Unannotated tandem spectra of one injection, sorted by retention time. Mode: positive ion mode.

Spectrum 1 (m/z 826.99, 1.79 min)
{"data": {"237.240": 15, "246.873": 12, "273.073": 11, "302.091": 12, "491.203": 12, "604.236": 16, "616.365": 16, "723.658": 10, "734.268": 56, "747.097": 17, "753.764": 29, "765.472": 21, "768.834": 11, "781.240": 19, "786.186": 28, "791.243": 13, "795.333": 10, "808.052": 100, "808.858": 40, "809.392": 19, "817.342": 20, "818.284": 53}}

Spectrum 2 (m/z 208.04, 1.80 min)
{"data": {"96.028": 4, "98.905": 6, "109.002": 5, "112.070": 6, "116.010": 9, "137.146": 5, "138.093": 9, "144.119": 8, "148.144": 14, "148.998": 9, "150.019": 8, "162.045": 21, "162.966": 10, "165.047": 7, "166.068": 31, "176.157": 4, "180.048": 29, "189.993": 100, "191.144": 31}}

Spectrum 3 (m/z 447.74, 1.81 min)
{"data": {"301.348": 13, "325.295": 13, "363.161": 22, "386.218": 17, "387.296": 10, "389.150": 10, "398.140": 10, "398.680": 22, "401.246": 19, "402.768": 24, "403.398": 12, "404.190": 10, "412.449": 16, "415.284": 16, "416.219": 13, "424.066": 15, "429.021": 100, "430.250": 66, "431.197": 16, "431.840": 10, "438.035": 46, "438.834": 50}}

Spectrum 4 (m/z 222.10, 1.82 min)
{"data": {"87.937": 20, "101.866": 4, "115.993": 11, "130.095": 10, "132.100": 9, "144.120": 15, "147.993": 43, "162.018": 12, "163.974": 4, "166.096": 5, "175.961": 17, "177.007": 8, "177.998": 12, "178.992": 7, "180.035": 16, "190.087": 7, "193.024": 9, "194.181": 11, "204.033": 100, "205.051": 14, "207.168": 8}}

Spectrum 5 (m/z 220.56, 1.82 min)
{"data": {"136.005": 14, "137.038": 8, "137.976": 8, "160.077": 13, "161.009": 29, "164.039": 9, "170.048": 8, "174.112": 24, "175.136": 25, "176.221": 10, "177.147": 21, "177.946": 44, "179.005": 37, "187.989": 10, "189.007": 11, "191.116": 8, "191.980": 38, "193.088": 27, "202.090": 84, "203.025": 100, "203.990": 16, "206.094": 7}}

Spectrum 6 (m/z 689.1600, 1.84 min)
{"data": {"485.221": 19, "495.140": 13, "508.805": 11, "512.337": 29, "527.200": 35, "531.056": 37, "565.260": 16, "587.855": 31, "591.605": 17, "600.648": 11, "643.879": 11, "644.440": 37, "645.480": 26, "653.068": 21, "654.060": 10, "670.086": 100, "670.732": 32, "671.326": 43, "672.083": 37, "672.586": 23, "679.494": 38, "680.144": 12}}

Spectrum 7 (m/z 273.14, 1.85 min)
{"data": {"166.026": 8, "169.099": 5, "175.075": 7, "194.061": 10, "199.169": 4, "211.126": 7, "212.103": 34, "213.031": 15, "227.047": 10, "228.289": 4, "229.290": 8, "231.091": 15, "237.235": 8, "242.231": 5, "245.196": 7, "255.097": 100, "255.970": 6, "264.053": 11, "273.140": 15}}

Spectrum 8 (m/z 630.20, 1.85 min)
{"data": {"293.084": 15, "308.043": 10, "415.256": 8, "440.095": 32, "481.382": 20, "489.722": 25, "531.549": 30, "541.243": 9, "555.032": 14, "562.365": 11, "564.594": 11, "568.319": 18, "569.365": 10, "585.257": 11, "589.437": 15, "590.285": 10, "594.338": 14, "600.210": 29, "611.068": 33, "612.102": 100, "613.049": 14, "621.394": 92}}

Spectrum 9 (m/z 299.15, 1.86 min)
{"data": {"157.093": 4, "165.001": 7, "203.091": 4, "212.154": 4, "238.050": 5, "238.998": 15, "240.098": 7, "253.113": 23, "254.196": 12, "255.201": 14, "257.186": 12, "263.132": 10, "267.041": 6, "271.154": 9, "280.271": 7, "281.136": 100, "282.124": 10}}

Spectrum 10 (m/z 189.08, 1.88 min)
{"data": {"72.092": 4, "84.951": 9, "97.112": 7, "116.058": 5, "127.057": 8, "128.894": 16, "130.085": 5, "133.054": 7, "143.027": 11, "145.010": 6, "147.022": 12, "156.905": 13, "160.950": 24, "170.937": 100, "171.938": 11}}

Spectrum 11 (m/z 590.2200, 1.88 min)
{"data": {"196.052": 39, "273.221": 14, "289.086": 29, "307.114": 23, "394.022": 13, "407.010": 18, "417.447": 10, "431.307": 16, "467.248": 51, "471.065": 18, "510.233": 24, "524.981": 35, "527.818": 18, "544.370": 13, "548.909": 17, "549.779": 12, "571.967": 100, "573.279": 52, "574.213": 44, "581.337": 22, "581.882": 21, "582.436": 13}}

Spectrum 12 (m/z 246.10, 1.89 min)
{"data": {"125.968": 9, "156.091": 8, "168.107": 9, "172.136": 8, "175.029": 7, "182.000": 6, "184.024": 13, "186.002": 18, "187.137": 20, "188.015": 8, "200.041": 12, "201.158": 6, "202.974": 6, "204.057": 12, "210.125": 8, "213.942": 27, "214.961": 6, "215.927": 6, "218.145": 14, "228.049": 100, "229.137": 11, "231.083": 15}}

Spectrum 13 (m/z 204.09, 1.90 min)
{"data": {"125.971": 46, "138.040": 16, "144.114": 4, "168.020": 32, "176.044": 10, "185.962": 100}}

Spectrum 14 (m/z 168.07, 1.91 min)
{"data": {"98.006": 4, "107.914": 4, "123.914": 6, "125.969": 100, "138.008": 6, "139.960": 10, "149.944": 44}}

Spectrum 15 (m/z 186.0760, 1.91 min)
{"data": {"125.922": 26, "126.952": 6, "128.095": 23, "138.056": 6, "140.089": 6, "142.099": 7, "144.007": 25, "158.077": 4, "168.033": 100}}

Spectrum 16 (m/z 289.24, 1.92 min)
{"data": {"144.989": 7, "177.170": 6, "211.069": 8, "217.192": 6, "227.066": 8, "230.093": 9, "243.072": 15, "244.052": 5, "244.978": 8, "247.173": 6, "253.072": 7, "262.045": 5, "271.048": 100, "272.015": 12, "279.985": 4}}

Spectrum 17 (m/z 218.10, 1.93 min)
{"data": {"125.982": 28, "130.087": 4, "137.968": 19, "139.893": 5, "159.109": 6, "162.134": 4, "167.957": 100, "172.179": 6, "173.120": 4, "175.047": 5, "176.006": 17, "176.874": 10, "182.059": 8, "186.077": 77, "190.179": 17, "199.045": 6, "200.064": 74, "201.097": 6, "208.834": 7}}

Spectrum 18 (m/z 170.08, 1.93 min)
{"data": {"59.907": 4, "109.908": 16, "111.018": 13, "112.019": 4, "123.897": 14, "124.966": 4, "126.015": 8, "127.971": 63, "138.122": 5, "141.992": 13, "151.952": 100}}

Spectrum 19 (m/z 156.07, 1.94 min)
{"data": {"95.965": 8, "109.902": 33, "112.983": 5, "113.935": 99, "124.047": 4, "128.000": 19, "137.904": 100, "138.958": 11}}

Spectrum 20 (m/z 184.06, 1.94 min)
{"data": {"111.890": 5, "114.071": 6, "123.946": 28, "124.968": 6, "128.008": 5, "137.949": 14, "142.018": 87, "142.904": 8, "151.978": 11, "154.108": 5, "156.126": 14, "165.963": 100, "167.073": 14}}

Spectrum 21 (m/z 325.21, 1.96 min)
{"data": {"251.210": 4, "260.883": 5, "261.970": 5, "263.187": 5, "264.976": 11, "268.087": 20, "269.165": 100, "279.096": 6, "280.095": 5, "289.149": 9, "293.023": 4, "295.296": 5, "307.034": 71, "307.745": 6, "308.298": 20}}

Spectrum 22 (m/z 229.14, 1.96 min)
{"data": {"123.940": 8, "125.899": 4, "128.906": 9, "146.995": 16, "169.040": 7, "170.008": 7, "183.033": 7, "196.873": 6, "201.143": 10, "211.017": 100}}

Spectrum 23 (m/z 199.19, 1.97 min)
{"data": {"81.041": 5, "96.971": 5, "110.946": 5, "125.048": 4, "135.024": 7, "139.005": 9, "140.085": 6, "153.119": 17, "155.016": 8, "157.140": 6, "163.014": 24, "166.978": 5, "171.070": 6, "181.013": 100, "181.840": 7}}

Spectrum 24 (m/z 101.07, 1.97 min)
{"data": {"55.031": 5, "58.076": 8, "58.902": 48, "59.976": 78, "73.017": 20, "74.024": 7, "82.924": 100, "84.000": 14}}

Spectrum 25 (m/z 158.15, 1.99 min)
{"data": {"83.929": 4, "87.998": 14, "96.924": 6, "97.907": 12, "98.899": 8, "100.049": 5, "101.963": 100, "111.929": 16, "114.038": 8, "115.046": 5, "116.032": 21, "116.968": 12, "126.055": 12, "130.068": 10, "139.991": 92, "140.928": 12}}

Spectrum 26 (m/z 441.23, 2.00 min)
{"data": {"202.230": 4, "269.136": 5, "281.251": 6, "284.284": 9, "336.098": 5, "336.957": 9, "377.219": 5, "378.119": 4, "380.103": 9, "382.058": 5, "395.081": 12, "396.358": 4, "397.103": 13, "404.437": 6, "408.860": 4, "418.956": 5, "423.125": 100, "424.076": 29, "432.293": 20}}

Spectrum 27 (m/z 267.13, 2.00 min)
{"data": {"122.073": 4, "195.172": 6, "206.053": 4, "207.186": 8, "221.196": 9, "221.954": 5, "223.053": 6, "225.265": 4, "231.135": 15, "237.051": 22, "239.067": 16, "249.046": 100, "250.063": 8}}

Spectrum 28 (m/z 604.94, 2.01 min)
{"data": {"278.238": 10, "475.140": 10, "490.236": 8, "491.416": 13, "504.044": 11, "509.459": 10, "517.853": 10, "521.735": 19, "523.743": 8, "526.801": 9, "528.329": 16, "543.158": 14, "544.160": 14, "558.251": 8, "559.328": 9, "561.661": 8, "565.811": 17, "569.064": 12, "586.091": 56, "587.182": 100, "587.990": 27, "596.061": 19}}

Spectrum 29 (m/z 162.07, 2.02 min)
{"data": {"71.955": 5, "115.982": 11, "118.917": 44, "119.891": 100, "126.000": 4, "133.913": 13, "138.030": 7, "139.054": 4, "144.058": 15, "145.042": 6}}

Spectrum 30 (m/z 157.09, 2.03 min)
{"data": {"96.987": 10, "100.996": 4, "110.887": 20, "113.138": 5, "114.921": 10, "115.885": 11, "121.048": 6, "124.976": 8, "128.990": 6, "138.969": 100}}

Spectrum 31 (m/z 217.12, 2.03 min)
{"data": {"127.019": 6, "142.989": 5, "145.041": 6, "154.990": 27, "157.151": 4, "159.100": 5, "170.957": 16, "171.976": 6, "173.069": 12, "175.880": 14, "181.081": 7, "185.018": 4, "189.099": 14, "193.807": 4, "198.989": 100, "200.152": 6}}

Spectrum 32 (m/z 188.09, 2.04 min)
{"data": {"83.934": 11, "110.900": 5, "125.900": 26, "127.991": 30, "128.966": 5, "142.081": 24, "145.952": 14, "147.049": 5, "152.159": 7, "160.049": 8, "170.001": 100, "178.910": 6}}

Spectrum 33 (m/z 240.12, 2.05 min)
{"data": {"134.093": 5, "152.034": 4, "165.994": 5, "167.944": 10, "180.030": 16, "181.091": 6, "194.025": 16, "195.112": 34, "196.161": 15, "198.116": 12, "210.088": 7, "212.035": 8, "222.040": 100, "223.099": 24}}

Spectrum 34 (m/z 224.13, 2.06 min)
{"data": {"137.966": 9, "150.174": 5, "163.090": 5, "164.156": 14, "165.020": 41, "166.023": 6, "178.069": 32, "179.167": 10, "180.222": 12, "181.201": 8, "182.087": 10, "182.901": 20, "192.129": 5, "196.105": 17, "206.012": 100, "207.093": 20, "207.938": 6}}

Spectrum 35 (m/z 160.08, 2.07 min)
{"data": {"96.090": 5, "98.922": 4, "113.952": 18, "115.127": 4, "118.036": 9, "128.126": 22, "131.942": 9, "141.987": 100, "143.099": 12, "151.987": 7}}

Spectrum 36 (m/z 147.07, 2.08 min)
{"data": {"54.982": 4, "69.009": 5, "86.958": 29, "87.974": 8, "101.081": 28, "102.982": 11, "104.898": 15, "105.957": 31, "115.001": 11, "116.878": 6, "119.008": 48, "128.931": 100, "130.076": 33, "138.024": 11}}

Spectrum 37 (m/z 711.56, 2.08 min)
{"data": {"260.089": 10, "360.168": 12, "375.266": 26, "378.259": 12, "390.345": 9, "457.279": 12, "477.095": 11, "491.233": 16, "601.987": 18, "605.063": 25, "608.252": 12, "616.322": 10, "649.293": 16, "657.032": 15, "665.052": 21, "667.491": 21, "672.927": 14, "676.020": 9, "681.971": 16, "693.142": 100, "694.201": 21, "695.322": 11}}

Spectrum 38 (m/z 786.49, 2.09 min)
{"data": {"328.345": 13, "380.347": 15, "417.452": 17, "478.750": 11, "492.015": 25, "525.009": 15, "529.904": 37, "542.014": 14, "601.550": 30, "634.697": 17, "671.221": 23, "682.335": 37, "685.982": 14, "706.177": 20, "707.256": 12, "722.005": 23, "724.343": 17, "742.299": 23, "749.877": 10, "767.604": 52, "768.241": 100, "768.991": 60}}

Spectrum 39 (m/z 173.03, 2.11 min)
{"data": {"115.943": 6, "130.039": 11, "131.866": 100, "141.027": 5, "144.858": 6, "154.952": 31}}

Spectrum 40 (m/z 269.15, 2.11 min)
{"data": {"183.013": 6, "195.113": 5, "207.128": 5, "210.086": 7, "223.121": 15, "225.088": 6, "227.111": 6, "233.002": 17, "240.966": 6, "251.084": 100, "251.942": 6, "260.178": 11}}

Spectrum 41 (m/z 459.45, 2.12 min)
{"data": {"286.214": 5, "303.094": 5, "308.273": 5, "319.994": 5, "338.155": 5, "345.013": 12, "350.936": 4, "356.331": 13, "369.897": 8, "398.322": 7, "399.293": 8, "413.035": 11, "415.111": 19, "416.176": 13, "419.224": 5, "422.973": 21, "441.188": 100, "442.050": 57, "443.261": 11, "449.763": 10, "450.658": 14, "451.243": 14}}

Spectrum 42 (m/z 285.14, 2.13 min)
{"data": {"197.038": 6, "207.168": 4, "223.989": 7, "225.016": 16, "226.050": 12, "239.088": 44, "240.184": 4, "241.041": 7, "249.202": 14, "252.048": 33, "253.185": 5, "254.923": 7, "267.026": 54, "268.091": 9, "270.133": 100, "275.778": 7}}

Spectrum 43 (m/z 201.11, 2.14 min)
{"data": {"114.024": 5, "126.967": 7, "128.910": 50, "139.088": 6, "141.013": 6, "141.815": 7, "144.089": 4, "154.974": 9, "157.960": 5, "159.095": 5, "173.042": 5, "182.953": 100, "184.177": 14}}

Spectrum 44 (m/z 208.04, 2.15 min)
{"data": {"72.082": 5, "126.069": 5, "136.061": 5, "146.159": 4, "147.094": 11, "148.916": 6, "150.121": 13, "150.898": 8, "160.929": 5, "162.020": 37, "164.139": 21, "166.126": 19, "179.222": 4, "179.987": 19, "189.074": 5, "190.081": 100, "191.056": 29}}

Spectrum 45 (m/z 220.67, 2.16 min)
{"data": {"136.003": 5, "148.106": 5, "150.067": 5, "158.184": 6, "158.999": 5, "160.137": 7, "161.912": 11, "165.040": 7, "170.050": 6, "174.156": 9, "175.137": 30, "176.097": 19, "177.141": 21, "178.068": 34, "179.004": 26, "192.080": 22, "193.145": 14, "199.194": 7, "201.991": 77, "203.038": 100, "203.993": 25, "211.823": 7}}

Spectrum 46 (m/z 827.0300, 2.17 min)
{"data": {"317.390": 22, "373.894": 9, "453.911": 13, "500.407": 17, "514.173": 12, "566.149": 10, "580.907": 10, "604.326": 11, "606.165": 14, "653.198": 10, "666.221": 14, "680.619": 11, "729.255": 18, "753.427": 17, "782.489": 26, "789.840": 11, "794.266": 11, "800.001": 39, "808.111": 58, "809.265": 100, "809.803": 22, "817.988": 11}}

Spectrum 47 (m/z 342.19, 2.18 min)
{"data": {"122.095": 5, "140.125": 17, "253.207": 5, "258.303": 4, "260.919": 4, "280.073": 10, "282.073": 13, "283.052": 9, "288.275": 4, "296.096": 21, "297.205": 6, "298.207": 12, "299.035": 5, "306.033": 15, "307.075": 5, "310.360": 7, "321.062": 6, "323.142": 9, "324.172": 100, "325.079": 25, "333.084": 12}}

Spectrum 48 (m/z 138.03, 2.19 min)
{"data": {"71.958": 6, "82.019": 7, "95.934": 100, "96.984": 11, "110.035": 36, "111.075": 13, "119.907": 41, "120.902": 32, "122.055": 4}}

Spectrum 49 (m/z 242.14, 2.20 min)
{"data": {"123.968": 6, "148.070": 58, "158.013": 5, "166.036": 14, "182.091": 15, "183.933": 6, "196.144": 8, "197.115": 6, "206.001": 8, "224.016": 100, "225.182": 14, "232.956": 8}}

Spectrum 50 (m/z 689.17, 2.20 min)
{"data": {"484.480": 12, "512.326": 9, "518.100": 9, "558.220": 9, "585.300": 10, "586.517": 14, "587.304": 10, "607.196": 12, "627.102": 10, "642.791": 8, "643.340": 13, "644.215": 42, "645.211": 18, "650.651": 10, "652.999": 26, "661.991": 20, "667.659": 25, "670.262": 80, "671.171": 100, "672.481": 29, "673.059": 10, "680.302": 12}}

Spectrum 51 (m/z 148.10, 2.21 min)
{"data": {"76.060": 6, "84.006": 7, "85.989": 5, "102.023": 16, "103.103": 7, "103.929": 18, "104.977": 13, "105.922": 13, "109.955": 7, "115.998": 17, "116.988": 4, "121.141": 7, "124.070": 7, "130.008": 100, "130.883": 21, "134.040": 11}}

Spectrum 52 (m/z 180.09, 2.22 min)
{"data": {"86.024": 5, "93.992": 7, "95.950": 12, "110.114": 9, "119.934": 23, "120.929": 5, "122.108": 4, "122.991": 9, "124.062": 52, "124.982": 9, "133.921": 6, "136.043": 11, "137.025": 99, "137.947": 40, "149.186": 4, "152.040": 38, "161.958": 100, "163.138": 39, "165.030": 4, "170.892": 22}}

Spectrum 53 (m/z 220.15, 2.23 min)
{"data": {"86.946": 74, "113.059": 16, "126.101": 5, "143.168": 6, "159.154": 5, "161.114": 7, "161.859": 4, "164.073": 4, "174.099": 14, "176.064": 13, "177.038": 5, "178.027": 9, "179.001": 5, "184.098": 10, "188.980": 12, "191.923": 24, "197.224": 10, "202.027": 100, "202.992": 12, "203.828": 4}}

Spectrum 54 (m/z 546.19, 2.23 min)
{"data": {"351.070": 8, "430.263": 9, "449.793": 6, "457.942": 7, "482.136": 6, "484.190": 6, "485.097": 7, "486.123": 5, "486.982": 7, "500.159": 9, "501.001": 8, "501.536": 6, "502.205": 30, "510.090": 15, "511.009": 10, "514.402": 8, "519.484": 7, "527.204": 39, "528.207": 100, "529.180": 34, "536.938": 20, "537.597": 10}}

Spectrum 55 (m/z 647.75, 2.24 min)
{"data": {"487.325": 6, "518.097": 7, "528.349": 8, "531.410": 7, "567.090": 10, "568.383": 9, "585.234": 10, "586.093": 11, "587.127": 8, "588.318": 9, "602.291": 11, "603.284": 19, "604.243": 25, "607.286": 11, "611.100": 13, "611.972": 22, "625.308": 8, "629.103": 100, "630.157": 89, "631.126": 13, "638.221": 8, "639.409": 10}}

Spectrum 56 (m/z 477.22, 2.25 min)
{"data": {"231.186": 4, "287.058": 6, "313.010": 8, "339.071": 9, "393.183": 8, "432.231": 7, "433.153": 10, "434.272": 4, "441.270": 8, "458.205": 18, "459.214": 100, "460.289": 19, "467.770": 8}}

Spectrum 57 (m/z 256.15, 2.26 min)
{"data": {"141.951": 22, "194.045": 7, "195.211": 5, "196.065": 28, "197.063": 9, "210.130": 17, "212.120": 6, "220.068": 10, "221.132": 4, "237.144": 15, "238.128": 100, "239.059": 14}}

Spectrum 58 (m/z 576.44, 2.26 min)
{"data": {"431.229": 5, "468.165": 6, "496.063": 7, "497.247": 4, "499.302": 5, "514.292": 11, "515.193": 7, "516.138": 7, "530.242": 13, "532.046": 27, "533.123": 19, "540.298": 17, "541.087": 12, "544.071": 7, "545.969": 5, "553.700": 4, "557.674": 8, "558.175": 100, "559.245": 97, "560.163": 6, "566.661": 8, "567.594": 10}}

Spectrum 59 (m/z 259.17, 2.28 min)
{"data": {"127.947": 14, "145.947": 5, "170.000": 7, "184.021": 6, "187.992": 39, "197.097": 6, "198.066": 7, "199.012": 10, "200.013": 9, "212.073": 7, "213.106": 14, "214.045": 9, "215.087": 14, "217.102": 7, "223.112": 7, "224.061": 10, "229.258": 4, "231.032": 8, "240.089": 24, "241.117": 100, "242.119": 33, "250.069": 4}}

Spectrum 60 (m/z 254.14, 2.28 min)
{"data": {"168.085": 5, "180.009": 10, "182.142": 5, "190.150": 6, "192.137": 8, "194.042": 45, "195.092": 7, "196.054": 7, "207.115": 5, "208.057": 25, "209.160": 8, "210.058": 13, "218.097": 8, "224.182": 5, "226.092": 11, "235.190": 17, "236.063": 100, "237.133": 16}}

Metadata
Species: Spheciospongia vesparium
Acquired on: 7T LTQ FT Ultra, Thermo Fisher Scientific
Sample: setting: near-shore hard bottom reef; material: seawater dissolved organic matter extract; treatment: inhalant reef water; method: reverse phase LC, positive ESI, FT-ICR
Study: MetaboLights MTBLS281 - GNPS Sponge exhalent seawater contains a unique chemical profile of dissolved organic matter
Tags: Coral reef sea water
